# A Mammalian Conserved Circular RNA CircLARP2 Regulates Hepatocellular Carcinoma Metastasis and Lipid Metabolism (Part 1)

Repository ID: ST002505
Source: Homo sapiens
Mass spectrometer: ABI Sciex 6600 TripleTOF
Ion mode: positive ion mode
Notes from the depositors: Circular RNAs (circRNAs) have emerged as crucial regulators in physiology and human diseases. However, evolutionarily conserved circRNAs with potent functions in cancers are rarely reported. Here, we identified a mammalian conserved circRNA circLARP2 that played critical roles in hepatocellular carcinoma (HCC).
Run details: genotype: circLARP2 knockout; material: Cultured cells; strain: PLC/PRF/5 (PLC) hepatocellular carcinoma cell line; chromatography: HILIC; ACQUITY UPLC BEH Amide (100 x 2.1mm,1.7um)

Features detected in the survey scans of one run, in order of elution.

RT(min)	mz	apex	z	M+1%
8.68	716.390	4.7e3	3	100
8.68	781.336	4.7e3	-	-
8.68	241.029	3.2e3	-	-
8.68	1074.575	3.2e3	-	-
8.68	780.064	2.8e3	-	-
8.69	1071.217	1.7e4	2	145
8.69	952.305	1.7e4	3	211
8.69	857.168	1.7e4	2	131
8.69	659.677	1.5e4	-	-
8.69	954.965	1.3e4	-	-
8.69	659.751	1.3e4	-	-
8.69	716.561	1.3e4	-	-
8.69	779.889	1.2e4	-	-
8.69	659.828	1.1e4	-	-
8.69	1074.458	1.1e4	-	-
8.69	781.431	1.0e4	-	-
8.69	661.595	9.1e3	-	-
8.69	1074.332	9.1e3	-	-
8.69	955.302	9.1e3	-	-
8.69	223.072	8.7e3	1	10
8.69	859.773	8.6e3	-	-
8.69	779.975	7.8e3	-	-
8.69	716.485	7.0e3	-	-
8.69	952.183	7.0e3	-	-
8.69	781.701	6.8e3	-	-
8.69	859.876	6.1e3	-	-
8.69	83.912	5.9e3	-	-
8.69	612.625	5.1e3	-	-
8.69	222.028	4.9e3	-	-
8.69	1074.604	4.9e3	-	-
8.69	612.702	3.8e3	-	-
8.69	207.056	3.5e3	-	-
8.69	957.291	3.2e3	-	-
8.69	1076.955	3.0e3	-	-
8.69	781.979	2.9e3	-	-
8.69	1077.076	2.4e3	-	-
8.70	859.469	1.6e4	-	-
8.70	659.981	1.4e4	-	-
8.70	714.485	1.3e4	2	139
8.70	86.096	1.2e4	-	-
8.70	954.860	9.8e3	-	-
8.70	781.884	6.4e3	-	-
8.70	661.518	5.0e3	-	-
8.70	714.987	4.5e3	-	-
8.70	859.972	3.2e3	-	-
8.70	246.181	3.0e3	-	-
8.70	1074.715	3.0e3	-	-
8.70	233.173	2.3e3	-	-
8.70	353.127	2.2e3	-	-
8.71	857.069	6.7e3	-	-
8.71	781.798	5.8e3	-	-
8.71	716.307	4.0e3	-	-
8.71	157.060	3.8e3	-	-
8.71	348.068	3.1e3	-	-
8.71	550.202	2.9e3	-	-
8.71	612.916	2.8e3	-	-
8.72	189.136	2.1e3	-	-
8.73	232.169	9.0e3	-	-
8.73	81.910	2.2e3	-	-
8.74	369.145	6.7e3	-	-
8.74	252.163	4.5e3	-	-
8.74	74.096	4.0e3	-	-
8.74	369.244	2.7e3	-	-
8.74	418.231	2.5e3	-	-
8.76	264.051	4.7e3	-	-
8.76	258.916	2.2e3	-	-
8.77	249.055	3.1e3	-	-
8.77	170.056	2.9e3	-	-
8.78	203.152	8.0e3	-	-
8.81	111.053	2.1e3	-	-
8.81	205.155	8.9e3	-	-
8.81	715.811	5.8e3	-	-
8.81	860.969	3.9e3	-	-
8.81	782.888	3.0e3	-	-
8.81	954.180	3.0e3	-	-
8.81	353.121	2.5e3	-	-
8.81	192.031	2.4e3	-	-
8.81	124.085	6.1e3	-	-
8.81	401.141	5.4e3	1	26
8.81	355.154	3.2e3	-	-
8.81	111.093	2.8e3	-	-
8.82	858.970	6.2e3	-	-
8.82	223.072	4.9e3	-	-
8.82	717.807	2.8e3	-	-
8.82	286.084	2.4e3	-	-
8.82	660.826	3.7e3	-	-
8.82	428.248	3.5e3	2	43
8.82	956.535	3.4e3	-	-
8.82	660.910	2.7e3	-	-
8.82	340.025	2.6e3	-	-
8.82	780.794	1.3e4	-	-
8.82	183.505	7.0e3	-	-
8.83	1073.216	5.4e3	-	-
8.83	660.759	3.5e3	-	-
8.83	582.201	3.1e3	-	-
8.83	1072.956	2.5e3	-	-
8.83	509.080	2.3e3	-	-
8.83	263.049	8.8e3	-	-
8.83	954.307	6.0e3	-	-
8.83	956.517	3.0e3	-	-
